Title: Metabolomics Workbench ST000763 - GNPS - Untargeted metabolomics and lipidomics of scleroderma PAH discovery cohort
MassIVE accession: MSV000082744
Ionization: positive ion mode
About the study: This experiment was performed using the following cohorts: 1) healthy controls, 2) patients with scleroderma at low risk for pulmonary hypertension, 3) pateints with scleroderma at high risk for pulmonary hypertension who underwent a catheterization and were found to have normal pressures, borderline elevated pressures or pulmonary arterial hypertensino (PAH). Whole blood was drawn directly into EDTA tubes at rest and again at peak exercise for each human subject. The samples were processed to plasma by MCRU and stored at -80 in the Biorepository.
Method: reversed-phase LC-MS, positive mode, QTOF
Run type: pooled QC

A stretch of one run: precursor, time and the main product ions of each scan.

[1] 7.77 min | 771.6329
{771.6276, 100.00}; {630.6169, 63.62}; {612.6072, 18.07}; {753.6304, 9.38}; {184.0717, 4.21}; {264.2675, 3.38}; {710.5806, 2.05}

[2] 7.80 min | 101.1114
{101.1135, 100.00}; {84.0911, 45.53}; {56.0598, 32.74}; {55.0577, 21.50}; {59.0631, 12.82}; {56.0690, 6.69}; {59.0518, 2.58}; {54.0518, 1.23}

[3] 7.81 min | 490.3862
{100.1122, 100.00}; {490.3853, 97.51}; {83.0860, 2.27}

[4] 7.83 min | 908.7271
{850.6696, 100.00}; {184.0723, 10.72}; {490.3623, 8.64}; {908.7358, 8.26}; {430.3311, 6.28}; {848.6310, 4.06}; {490.3451, 2.32}

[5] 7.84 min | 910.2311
{792.6719, 100.00}; {910.2319, 67.38}; {851.6727, 64.55}; {810.6824, 35.28}; {630.6202, 31.25}; {264.2702, 16.08}; {852.6816, 13.04}; {851.7084, 12.10}; {184.0732, 10.97}; {355.0702, 9.42}; {371.1025, 6.56}; {341.0170, 5.89}; {648.6231, 4.87}; {356.0579, 4.82}

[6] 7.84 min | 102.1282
{102.1294, 100.00}; {60.0475, 44.09}; {58.0684, 14.37}; {60.0834, 12.46}; {74.0977, 8.07}; {72.0840, 2.59}

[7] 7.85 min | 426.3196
{426.3164, 100.00}; {100.1152, 28.52}; {262.2491, 14.33}; {162.9473, 13.96}; {417.3143, 11.62}; {222.0213, 5.07}; {288.9375, 3.47}; {264.2666, 3.32}; {79.0565, 1.82}; {136.9385, 1.59}; {184.0729, 0.92}; {118.9194, 0.74}

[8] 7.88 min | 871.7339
{813.6830, 100.00}; {184.0729, 17.69}; {871.7440, 15.88}; {813.6100, 2.37}

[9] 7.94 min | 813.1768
{801.6808, 100.00}; {184.0725, 84.86}; {802.6873, 76.56}; {813.1686, 45.34}; {764.5920, 33.74}; {640.6000, 29.49}; {794.6776, 23.78}; {765.5952, 18.19}; {641.6033, 9.15}; {632.6230, 6.73}; {784.6859, 5.02}; {618.6277, 4.95}; {764.5580, 4.68}; {650.6523, 4.06}

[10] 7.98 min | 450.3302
{420.3176, 100.00}; {411.3094, 23.34}; {420.8314, 15.73}; {264.2675, 9.36}; {162.9462, 7.35}

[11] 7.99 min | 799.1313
{780.6673, 100.00}; {618.6140, 73.83}; {600.6086, 59.91}; {278.2852, 36.40}; {781.6432, 29.30}; {184.0764, 27.25}; {603.5490, 17.15}; {264.2665, 12.77}; {780.6965, 4.88}; {636.6309, 4.40}; {603.5229, 4.29}

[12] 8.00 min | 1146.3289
{1146.3265, 100.00}; {355.0693, 13.31}; {371.1008, 12.88}; {1111.2902, 11.80}; {429.0908, 11.38}; {445.1181, 9.26}; {503.1061, 4.54}; {341.0188, 4.00}; {281.0524, 3.20}; {519.1379, 2.25}; {266.9971, 1.25}; {221.0844, 1.04}; {577.1263, 0.99}; {297.0838, 0.90}

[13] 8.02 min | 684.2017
{684.2029, 100.00}; {429.0883, 29.66}; {341.0176, 20.97}; {355.0694, 12.57}; {221.0846, 4.56}; {281.0506, 3.63}; {207.0309, 3.43}; {266.9988, 3.33}; {400.9855, 2.91}; {147.0651, 1.79}; {324.9870, 1.17}; {295.1024, 1.14}; {489.0605, 1.12}; {475.0033, 1.02}

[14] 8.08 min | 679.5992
{679.5984, 100.00}; {59.0631, 27.56}; {379.2853, 5.33}; {602.5214, 3.25}; {580.5909, 2.89}; {369.3510, 2.31}; {662.5488, 2.24}; {602.5899, 2.14}; {380.2912, 1.90}; {462.3742, 1.78}; {621.6220, 1.55}; {620.5967, 1.55}; {580.5742, 1.50}; {579.5728, 1.50}

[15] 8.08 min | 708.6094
{663.4525, 100.00}; {100.1125, 69.79}; {591.5916, 58.26}; {607.3939, 49.25}; {621.6052, 39.59}; {88.0769, 36.96}; {603.5991, 28.55}; {551.3287, 27.95}; {495.2695, 21.45}; {88.1142, 20.48}; {593.5244, 17.26}; {262.2555, 16.98}; {551.3099, 16.64}; {278.2881, 13.71}

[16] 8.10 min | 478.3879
{88.1137, 100.00}; {88.0781, 37.55}; {395.2202, 11.40}; {427.8312, 3.96}; {427.3176, 3.95}

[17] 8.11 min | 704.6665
{704.6638, 100.00}; {184.0725, 29.44}; {59.0627, 13.67}; {369.3510, 6.43}; {185.0817, 4.98}; {264.2696, 3.42}; {628.5933, 2.75}; {370.3569, 1.43}; {605.6141, 1.22}; {100.1092, 0.99}; {149.1345, 0.91}

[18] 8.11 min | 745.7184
{628.6017, 100.00}; {646.6115, 32.74}; {745.7214, 24.21}; {264.2686, 10.14}; {610.5905, 10.06}; {262.2537, 7.66}; {598.5983, 2.96}; {184.0732, 2.65}; {282.2817, 2.52}

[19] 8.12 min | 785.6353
{184.0732, 100.00}; {644.6237, 23.65}; {767.6490, 13.56}; {447.3520, 7.05}; {339.2912, 4.74}; {185.0783, 4.41}; {626.6377, 4.00}; {644.5911, 3.29}; {264.2729, 3.25}; {626.6099, 2.67}; {124.9970, 2.64}; {587.5872, 2.59}

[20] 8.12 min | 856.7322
{856.7311, 100.00}; {838.7101, 41.48}; {796.5524, 27.44}; {184.0744, 20.98}; {780.6719, 19.86}; {676.6603, 15.74}; {791.5530, 12.87}; {761.4997, 10.79}; {694.6755, 9.68}; {618.6149, 8.61}; {773.5502, 8.38}; {821.5923, 8.34}; {837.6762, 7.50}; {797.5927, 5.60}

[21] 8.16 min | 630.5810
{630.5886, 100.00}; {412.3530, 19.79}; {100.1147, 15.60}; {413.3444, 10.57}; {441.3782, 5.46}; {266.2861, 4.24}

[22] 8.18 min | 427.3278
{427.3245, 100.00}; {418.3264, 17.26}; {162.9442, 13.35}; {418.3112, 9.66}; {264.2687, 8.14}; {118.9240, 5.15}; {101.1148, 3.56}; {412.3344, 1.60}; {222.0162, 1.17}; {136.9312, 0.92}

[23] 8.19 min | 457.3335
{427.3240, 100.00}; {427.8267, 14.39}; {418.3202, 11.86}; {222.0225, 5.18}; {162.9489, 2.96}

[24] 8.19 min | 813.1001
{184.0725, 100.00}; {614.6145, 20.05}; {794.7202, 18.23}; {632.6455, 14.24}; {788.6343, 13.62}; {632.6017, 12.20}; {282.2895, 10.87}; {633.6370, 8.14}; {265.2773, 7.90}; {185.0764, 6.60}; {278.2749, 5.40}

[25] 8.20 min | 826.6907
{815.6967, 100.00}; {184.0719, 34.28}; {778.6053, 27.51}; {654.6160, 13.57}; {685.6229, 2.34}; {632.6293, 2.26}

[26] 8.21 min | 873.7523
{815.6989, 100.00}; {184.0731, 17.44}; {873.7513, 12.74}

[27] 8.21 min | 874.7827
{816.7027, 100.00}; {184.0732, 16.93}; {815.7018, 7.02}

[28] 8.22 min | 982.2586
{982.2558, 100.00}; {355.0711, 18.68}; {371.1007, 16.83}; {445.1165, 14.22}; {429.0876, 9.50}; {341.0154, 6.56}; {281.0494, 6.12}; {267.0010, 3.74}; {415.0314, 2.06}; {519.1432, 1.99}; {223.0638, 1.89}; {503.0984, 1.64}; {297.0863, 1.53}; {593.1736, 0.74}

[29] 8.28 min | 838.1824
{778.6033, 100.00}; {654.6140, 60.86}; {779.6148, 12.61}; {838.1814, 4.87}; {655.6150, 3.81}

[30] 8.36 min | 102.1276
{102.1296, 100.00}; {60.0480, 44.31}; {58.0680, 16.97}; {60.0841, 13.51}; {74.0990, 10.44}; {72.0839, 2.48}; {57.0742, 1.23}; {84.0827, 1.02}

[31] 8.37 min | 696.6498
{696.6487, 100.00}; {581.5395, 66.16}; {369.3520, 43.82}; {100.1136, 31.30}; {579.5302, 5.09}; {623.3702, 4.23}; {679.4211, 3.53}; {293.2118, 3.29}; {679.6188, 3.24}; {661.5466, 3.16}; {83.0867, 2.84}; {59.0620, 2.54}; {147.1229, 2.47}; {275.1976, 1.87}

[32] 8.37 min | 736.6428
{736.6357, 100.00}; {369.3514, 62.60}; {100.1130, 16.44}; {631.6132, 15.76}; {701.5734, 15.42}; {619.6307, 10.66}; {431.2820, 9.01}; {637.6199, 5.23}; {333.2051, 5.04}; {265.2697, 4.50}; {315.1889, 4.41}; {351.2239, 4.40}; {719.5385, 3.70}; {649.6263, 3.52}

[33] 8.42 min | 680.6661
{680.6636, 100.00}; {663.4510, 22.86}; {59.0628, 12.16}; {383.3148, 9.56}; {463.3797, 6.39}; {551.3266, 5.16}; {381.2994, 4.90}; {369.3503, 4.24}; {519.4402, 3.90}; {581.6103, 3.73}; {435.3421, 3.70}; {604.6044, 3.67}; {607.3924, 3.40}; {495.2628, 2.85}

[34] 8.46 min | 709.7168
{709.7161, 100.00}; {604.6018, 74.95}; {622.6105, 34.03}; {88.1136, 28.32}; {236.2378, 10.69}; {610.6097, 6.95}; {586.5814, 6.59}; {664.4549, 4.99}; {586.6076, 3.71}; {692.5050, 3.18}; {574.6014, 3.09}; {369.3492, 2.79}; {264.2701, 2.62}; {632.6308, 2.43}

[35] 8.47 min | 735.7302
{735.7305, 100.00}; {630.6202, 82.57}; {636.6309, 38.72}; {648.6269, 25.90}; {618.6117, 22.13}; {88.1131, 21.88}; {264.2644, 15.83}; {612.5987, 9.08}; {184.0726, 8.94}; {262.2528, 3.86}; {59.0642, 3.47}; {447.3236, 3.36}; {282.2795, 2.82}; {600.6179, 2.38}

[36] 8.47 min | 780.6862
{780.6844, 100.00}; {100.1134, 12.88}; {721.4809, 1.78}; {720.5800, 1.53}; {597.4847, 1.15}; {369.3503, 0.76}; {83.0872, 0.71}; {745.6321, 0.68}; {184.0715, 0.51}; {778.1706, 0.50}

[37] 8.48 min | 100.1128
{55.0577, 100.00}; {83.0872, 73.54}; {100.1144, 66.46}; {53.0417, 4.15}

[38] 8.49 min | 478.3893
{88.1140, 100.00}; {478.3928, 59.62}; {88.0761, 26.88}; {427.8207, 22.13}

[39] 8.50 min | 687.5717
{369.3508, 100.00}; {319.2298, 29.15}; {319.2454, 19.66}; {432.0891, 10.55}; {147.1162, 9.75}; {463.3844, 7.29}; {636.3745, 6.40}; {175.1448, 5.60}; {369.3836, 4.88}; {301.2130, 4.41}; {217.1954, 3.74}; {117.0675, 2.75}

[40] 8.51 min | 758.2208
{758.2212, 100.00}; {281.0511, 17.50}; {503.1067, 11.56}; {429.0902, 9.50}; {341.0171, 8.63}; {355.0701, 6.10}; {415.0374, 6.03}; {221.0837, 3.87}; {147.0652, 2.18}; {326.9657, 1.97}; {207.0319, 1.40}; {266.9986, 1.06}; {295.1044, 1.01}; {755.8154, 0.78}

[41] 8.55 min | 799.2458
{799.2458, 100.00}; {59.0621, 22.56}; {184.0733, 7.15}; {338.2707, 6.46}

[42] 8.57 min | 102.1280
{102.1293, 100.00}; {60.0479, 39.11}; {58.0677, 19.04}; {60.0838, 17.22}; {74.0982, 13.18}; {72.0836, 3.64}; {57.0722, 0.88}

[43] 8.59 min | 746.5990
{746.5931, 100.00}; {369.3513, 43.12}; {686.5528, 14.27}; {184.0714, 7.57}; {318.2088, 3.39}; {147.1144, 3.38}; {729.5757, 3.12}; {310.3059, 2.90}; {728.5944, 2.49}; {432.3490, 2.33}; {309.3007, 2.23}; {338.2744, 2.12}; {311.3145, 1.73}; {259.2289, 1.67}

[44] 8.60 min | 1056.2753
{1056.2703, 100.00}; {371.1004, 18.92}; {445.1204, 14.04}; {355.0708, 12.15}; {429.0876, 6.92}; {281.0491, 5.25}; {341.0242, 3.67}; {503.1045, 2.35}; {429.1050, 1.60}; {519.1423, 1.51}; {223.0631, 1.15}; {266.9989, 0.99}; {297.0811, 0.95}; {593.1591, 0.81}

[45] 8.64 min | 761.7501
{644.6327, 100.00}; {184.0732, 37.77}; {662.6398, 28.07}; {761.7432, 15.38}; {264.2655, 13.41}; {744.5561, 9.51}; {310.3084, 8.18}; {185.0755, 7.87}; {626.6168, 6.63}; {337.2744, 6.23}; {278.2847, 4.98}; {614.6218, 4.22}; {339.2868, 2.96}; {308.2991, 2.44}

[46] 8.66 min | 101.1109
{101.1125, 100.00}; {56.0606, 29.35}; {59.0635, 27.64}; {84.0898, 25.07}; {55.0576, 14.23}; {83.0884, 3.88}; {53.0408, 2.90}

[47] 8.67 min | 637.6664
{619.6202, 100.00}; {264.2683, 22.23}; {265.2724, 18.07}; {601.6093, 13.56}; {250.2523, 10.05}; {251.2561, 7.55}; {282.2790, 3.65}; {589.6089, 3.34}; {283.2829, 2.80}; {252.2680, 2.09}

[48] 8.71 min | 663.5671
{663.5602, 100.00}; {645.6362, 70.31}; {551.3306, 21.44}; {369.3507, 20.84}; {495.2649, 15.67}; {607.3852, 14.21}; {262.2516, 10.22}; {627.6233, 9.53}; {645.5686, 9.50}; {607.4036, 7.73}; {549.4704, 6.17}; {645.5552, 5.57}; {264.2689, 5.23}; {263.2556, 5.22}

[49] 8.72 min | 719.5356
{719.5281, 100.00}; {370.3539, 18.54}; {620.6183, 13.38}; {620.6454, 10.94}; {369.3564, 7.26}; {602.6093, 6.62}; {702.5793, 3.81}; {266.2919, 1.76}; {184.0723, 1.46}; {369.3387, 1.38}; {333.2117, 1.31}; {266.2816, 1.17}; {702.5438, 0.95}

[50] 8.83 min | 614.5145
{264.2683, 100.00}; {614.5142, 78.43}; {100.1124, 28.55}; {579.3694, 16.38}; {429.2334, 8.46}; {281.0131, 7.66}; {309.0411, 5.64}; {597.3702, 4.99}; {549.3208, 4.56}; {563.3467, 4.39}; {267.0004, 3.02}; {563.3253, 3.00}; {489.0672, 2.58}; {597.4539, 2.38}

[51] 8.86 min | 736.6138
{701.5784, 100.00}; {719.5468, 37.85}; {340.2961, 23.62}; {179.0018, 20.73}; {283.2811, 17.84}; {431.2812, 17.28}; {339.2896, 15.63}; {683.5773, 14.92}; {719.5114, 12.91}; {282.2815, 12.88}; {719.6030, 9.19}; {264.2614, 9.02}; {637.6523, 8.65}; {719.4890, 8.53}

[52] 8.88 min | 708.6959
{708.6951, 100.00}; {59.0634, 13.78}; {411.3478, 13.29}; {435.3460, 12.85}; {575.5005, 10.06}; {609.6353, 5.65}; {632.6275, 4.92}; {409.3293, 4.85}; {603.5322, 1.95}; {521.4529, 1.58}; {463.3760, 1.47}; {437.3591, 1.37}; {591.6234, 1.14}; {491.4139, 1.10}

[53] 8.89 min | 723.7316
{723.7285, 100.00}; {632.6286, 74.12}; {650.6456, 22.79}; {74.0989, 14.09}; {264.2665, 11.90}; {370.3533, 6.45}; {369.3507, 5.82}; {663.4606, 3.41}; {636.6443, 2.47}; {614.6154, 2.03}; {355.1834, 1.99}; {337.2448, 1.94}; {252.2723, 1.92}; {618.6141, 1.88}

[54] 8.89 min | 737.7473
{737.7458, 100.00}; {632.6317, 86.96}; {88.1136, 29.47}; {650.6445, 28.69}; {264.2693, 19.68}; {614.6221, 8.37}; {638.6451, 7.20}; {282.2772, 2.98}; {702.5753, 2.23}

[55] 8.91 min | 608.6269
{608.6336, 100.00}; {590.6212, 31.59}; {268.2999, 24.89}; {340.3609, 11.06}; {591.6095, 7.06}; {286.3138, 4.91}; {591.3773, 2.74}; {368.3889, 1.30}; {606.6826, 0.71}

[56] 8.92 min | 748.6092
{748.6149, 100.00}; {649.4625, 14.12}; {432.3477, 8.73}; {184.0723, 6.17}; {648.4579, 5.28}; {369.3459, 5.12}; {649.6292, 3.24}; {385.2755, 2.78}; {88.1128, 1.66}; {607.5283, 1.39}; {648.4785, 1.20}; {446.3685, 1.20}; {607.5693, 1.16}; {381.3165, 1.10}

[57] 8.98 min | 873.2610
{873.2667, 100.00}; {59.0636, 6.38}; {184.0750, 6.21}; {786.5950, 5.70}; {855.7200, 2.48}; {837.6765, 1.96}; {856.6967, 0.99}

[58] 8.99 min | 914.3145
{914.3144, 100.00}; {879.7614, 43.97}; {100.1132, 22.05}; {879.7310, 11.29}; {616.4891, 7.96}; {854.6551, 7.03}; {631.4745, 6.04}; {403.3645, 4.83}; {879.6855, 4.75}; {184.0729, 3.26}

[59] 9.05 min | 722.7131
{722.7137, 100.00}; {623.6517, 16.25}; {59.0635, 10.96}; {425.3630, 6.29}; {449.3613, 4.91}; {575.5051, 4.75}; {605.6426, 3.63}; {704.6904, 3.32}; {622.6508, 3.20}; {646.6495, 3.06}; {369.3510, 3.05}; {561.4870, 2.02}; {423.3438, 1.99}; {437.3713, 1.45}

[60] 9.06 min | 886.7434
{886.7407, 100.00}; {589.4826, 26.98}; {869.7150, 16.91}; {587.4647, 9.72}; {613.4785, 9.19}; {599.5062, 9.00}; {601.5175, 8.65}; {591.4911, 7.47}; {575.5067, 3.92}; {615.4990, 3.79}; {573.4849, 3.70}; {851.6945, 3.58}; {826.5968, 1.69}; {851.7188, 1.62}

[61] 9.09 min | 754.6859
{754.6836, 100.00}; {88.1133, 17.69}; {551.5025, 10.50}; {523.4753, 10.22}; {88.0769, 5.92}; {655.6707, 3.69}; {654.6826, 2.46}; {737.5685, 2.44}; {481.3855, 2.37}; {672.6490, 1.87}; {495.4316, 1.73}; {737.6375, 1.30}; {666.6865, 1.24}; {655.6467, 1.23}

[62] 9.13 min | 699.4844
{699.4914, 100.00}; {601.5215, 23.60}; {370.3554, 18.70}; {579.5396, 16.55}; {369.3561, 12.48}; {601.4962, 6.10}; {579.5061, 4.28}; {368.3382, 3.47}; {429.2388, 1.40}; {309.1698, 0.79}

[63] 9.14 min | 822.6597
{822.6674, 100.00}; {599.5065, 14.53}; {525.3926, 12.42}; {762.6174, 11.21}; {680.6208, 11.16}; {762.5513, 10.67}; {527.4131, 7.29}; {523.3761, 5.05}; {599.4811, 3.38}; {601.5153, 2.71}; {804.5613, 2.35}; {763.4722, 2.29}; {184.0700, 2.22}; {718.5825, 2.22}

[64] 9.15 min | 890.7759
{890.7676, 100.00}; {855.7421, 97.71}; {599.5013, 27.69}; {575.5074, 24.57}; {573.4882, 18.10}; {601.5220, 13.71}; {873.7623, 13.23}; {577.5184, 10.22}; {873.7253, 8.85}; {590.4704, 6.43}; {591.4959, 6.29}; {837.7390, 5.51}; {603.5182, 4.25}; {589.4887, 3.99}

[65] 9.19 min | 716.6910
{716.6894, 100.00}; {59.0633, 24.06}; {699.6049, 1.78}; {575.4995, 1.38}

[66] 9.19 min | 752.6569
{752.6605, 100.00}; {74.0985, 7.34}; {711.3831, 3.67}; {369.3608, 3.40}; {88.1133, 3.37}; {484.2808, 3.03}; {734.5590, 2.13}; {717.6351, 2.11}; {392.2946, 1.95}; {611.5409, 1.94}; {88.0803, 1.48}; {392.3099, 1.17}; {361.2736, 0.56}

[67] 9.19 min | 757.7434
{757.7433, 100.00}; {100.1135, 61.28}; {697.5919, 7.12}; {83.0874, 4.54}; {337.2411, 2.59}; {338.2462, 2.36}; {55.0578, 1.39}; {755.3176, 1.24}

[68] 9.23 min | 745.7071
{745.7094, 100.00}; {88.0770, 19.18}; {88.1130, 11.69}; {184.0706, 1.47}; {463.3863, 1.13}; {70.0693, 0.71}; {338.2755, 0.61}; {370.3546, 0.55}; {337.2840, 0.53}; {727.6292, 0.52}; {710.6165, 0.51}; {310.3126, 0.51}

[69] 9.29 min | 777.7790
{660.6636, 100.00}; {678.6754, 30.88}; {777.7784, 26.83}; {264.2683, 14.59}; {642.6542, 7.76}

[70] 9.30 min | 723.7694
{723.7679, 100.00}; {636.6607, 88.21}; {88.1127, 42.07}; {688.6345, 33.44}; {59.0634, 22.26}; {618.6567, 19.22}; {705.7009, 18.98}; {608.5807, 17.15}; {369.3540, 14.47}; {370.3605, 8.18}; {660.6714, 7.45}; {368.3885, 6.67}; {340.2985, 6.41}; {721.3203, 6.22}

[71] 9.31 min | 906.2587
{906.2594, 100.00}; {429.0888, 18.13}; {355.0698, 12.54}; {341.0179, 5.94}; {281.0519, 4.44}; {221.0843, 3.70}; {503.1043, 2.16}; {578.5157, 1.85}; {207.0299, 1.29}; {295.1049, 1.20}; {400.9769, 1.10}; {415.0362, 1.10}; {577.1299, 1.03}; {266.9988, 0.91}

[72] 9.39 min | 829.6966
{829.7009, 100.00}; {184.0732, 9.97}; {59.0628, 5.20}; {685.5568, 4.39}; {430.3784, 3.48}; {744.6422, 3.43}; {530.3756, 2.41}; {794.6392, 2.36}; {793.5812, 2.36}; {812.5978, 1.79}; {812.6501, 1.79}; {769.5608, 1.74}; {744.6111, 1.72}; {369.3546, 1.61}

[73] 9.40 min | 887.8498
{887.8469, 100.00}; {870.7285, 77.03}; {576.5070, 26.51}; {786.6025, 24.88}; {782.7313, 23.53}; {575.5027, 21.94}; {578.5255, 20.74}; {614.4882, 20.49}; {184.0762, 11.92}; {788.7534, 11.90}; {588.4686, 10.99}; {613.4833, 10.86}; {800.7173, 10.75}; {600.5153, 10.03}

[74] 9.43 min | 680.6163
{680.6191, 100.00}; {369.3510, 54.44}; {663.4483, 29.81}; {663.5704, 27.59}; {295.2262, 17.37}; {607.3853, 10.94}; {551.3301, 7.78}; {277.2157, 7.23}; {495.2645, 5.65}; {678.4488, 1.99}; {135.1171, 1.92}; {161.1331, 1.83}; {179.1465, 1.77}; {259.2379, 1.75}

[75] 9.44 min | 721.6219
{721.6279, 100.00}; {580.5441, 18.31}; {59.0634, 8.57}; {439.3836, 5.07}; {451.2134, 4.87}; {579.5288, 2.45}; {703.7017, 2.03}; {595.3481, 1.86}; {521.4664, 1.74}; {184.0743, 1.55}; {493.4188, 1.13}; {451.2310, 1.08}; {465.3972, 0.55}

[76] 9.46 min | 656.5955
{369.3505, 100.00}; {656.5975, 21.41}; {591.3733, 9.44}; {309.0451, 6.94}; {639.5770, 6.59}; {621.4211, 4.75}; {243.2063, 3.69}; {161.1323, 3.28}; {271.2293, 3.17}; {135.1168, 2.77}; {639.4388, 2.73}; {549.2938, 2.32}; {257.2223, 2.24}; {287.2720, 2.12}

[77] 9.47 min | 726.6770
{481.4245, 100.00}; {467.4094, 66.12}; {509.4596, 55.14}; {453.3947, 26.06}; {88.1138, 24.34}; {537.4870, 21.48}; {495.4451, 18.99}; {523.4768, 18.74}; {667.4752, 14.11}; {509.4365, 12.88}; {709.5378, 10.91}; {543.4998, 9.55}; {685.4346, 8.94}; {88.0768, 5.45}

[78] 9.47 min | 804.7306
{621.4781, 100.00}; {744.6278, 89.10}; {745.4701, 87.34}; {414.2654, 83.27}; {577.5248, 64.02}; {413.2633, 63.66}; {745.4894, 54.95}; {587.5030, 54.27}; {506.4361, 46.17}; {787.6364, 44.49}; {507.4268, 42.02}; {184.0744, 39.40}; {787.6663, 34.04}; {500.6813, 33.39}

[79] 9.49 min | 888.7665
{888.7571, 100.00}; {575.5020, 22.12}; {615.4935, 17.29}; {871.7393, 16.27}; {577.5170, 11.24}; {589.4785, 7.65}; {591.4938, 6.73}; {601.5176, 3.96}; {603.5341, 3.22}; {617.5141, 2.63}; {573.4875, 2.22}; {543.4455, 2.12}; {597.4838, 2.10}; {806.5563, 2.05}

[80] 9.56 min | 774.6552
{774.6494, 100.00}; {551.5026, 33.33}; {501.3960, 15.89}; {184.0731, 7.91}; {756.5505, 6.78}; {161.1310, 2.98}; {491.4159, 2.41}; {501.3689, 2.21}; {100.1145, 1.81}; {757.7173, 1.55}; {575.5085, 1.35}; {185.0740, 1.34}; {547.4561, 0.99}; {301.2143, 0.98}

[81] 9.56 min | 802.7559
{579.5242, 100.00}; {601.5178, 55.39}; {578.5199, 49.09}; {784.7527, 45.09}; {529.4150, 31.77}; {503.4044, 30.96}; {528.4127, 22.85}; {802.7600, 21.49}; {577.5135, 15.14}; {505.4247, 14.96}; {502.3940, 14.53}; {184.0717, 9.72}; {785.6626, 9.51}; {507.4384, 8.85}

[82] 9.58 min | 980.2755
{980.2781, 100.00}; {429.0890, 13.39}; {503.1063, 10.72}; {281.0506, 8.73}; {355.0685, 8.65}; {341.0193, 5.07}; {221.0846, 4.18}; {415.0337, 2.63}; {295.1021, 1.82}; {963.7281, 1.70}; {963.2557, 1.43}; {207.0337, 1.23}; {369.1248, 0.86}; {147.0645, 0.68}

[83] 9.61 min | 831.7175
{831.7100, 100.00}; {59.0632, 11.49}; {814.6599, 2.06}; {549.3945, 1.83}; {549.4196, 1.29}; {600.4918, 1.27}; {578.5289, 1.04}; {571.4859, 1.04}; {601.5079, 0.99}; {184.0742, 0.97}; {525.3932, 0.93}; {603.5433, 0.85}; {772.5016, 0.72}; {603.5149, 0.71}

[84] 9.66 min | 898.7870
{898.7743, 100.00}; {100.1132, 11.58}; {589.5176, 1.14}; {83.0871, 0.82}; {620.4719, 0.81}; {618.4553, 0.63}

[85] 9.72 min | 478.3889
{88.1133, 100.00}; {478.3905, 77.88}; {88.0779, 14.99}; {395.2379, 3.09}

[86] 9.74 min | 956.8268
{874.6927, 100.00}; {898.6969, 22.96}; {88.1140, 17.94}; {798.6608, 9.08}; {605.5329, 7.90}; {921.7583, 7.51}; {871.6603, 7.01}; {88.0759, 4.98}; {873.6848, 4.95}; {657.5036, 4.65}; {745.6101, 4.58}; {898.7561, 4.19}; {873.7182, 4.13}; {871.7252, 4.12}

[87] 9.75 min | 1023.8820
{1023.8784, 100.00}; {1005.8864, 13.40}; {184.0726, 10.44}; {446.3683, 2.92}; {767.6506, 2.37}; {445.3759, 1.16}; {741.6270, 1.03}; {609.4367, 0.84}; {605.6135, 0.80}; {604.6118, 0.80}; {924.7388, 0.62}; {264.2686, 0.57}; {739.6216, 0.55}

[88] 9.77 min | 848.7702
{848.7606, 100.00}; {100.1135, 23.74}; {83.0870, 1.83}; {537.4890, 1.54}; {594.4574, 1.04}

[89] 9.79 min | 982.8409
{900.7073, 100.00}; {924.7064, 9.82}; {897.6877, 9.56}; {88.1125, 7.89}; {965.7195, 6.18}; {924.7396, 5.05}; {929.7956, 4.67}; {100.1127, 3.01}; {847.6716, 2.97}; {505.1114, 2.87}; {965.7631, 2.38}; {924.7668, 2.33}; {923.6815, 2.33}

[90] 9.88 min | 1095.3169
{1095.3221, 100.00}; {184.0702, 4.78}; {59.0637, 4.18}; {648.6232, 0.77}

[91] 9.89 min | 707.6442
{707.6476, 100.00}; {184.0760, 54.42}; {690.5896, 19.76}; {203.1876, 14.29}; {690.6311, 13.17}; {137.1254, 11.74}; {410.3882, 10.15}
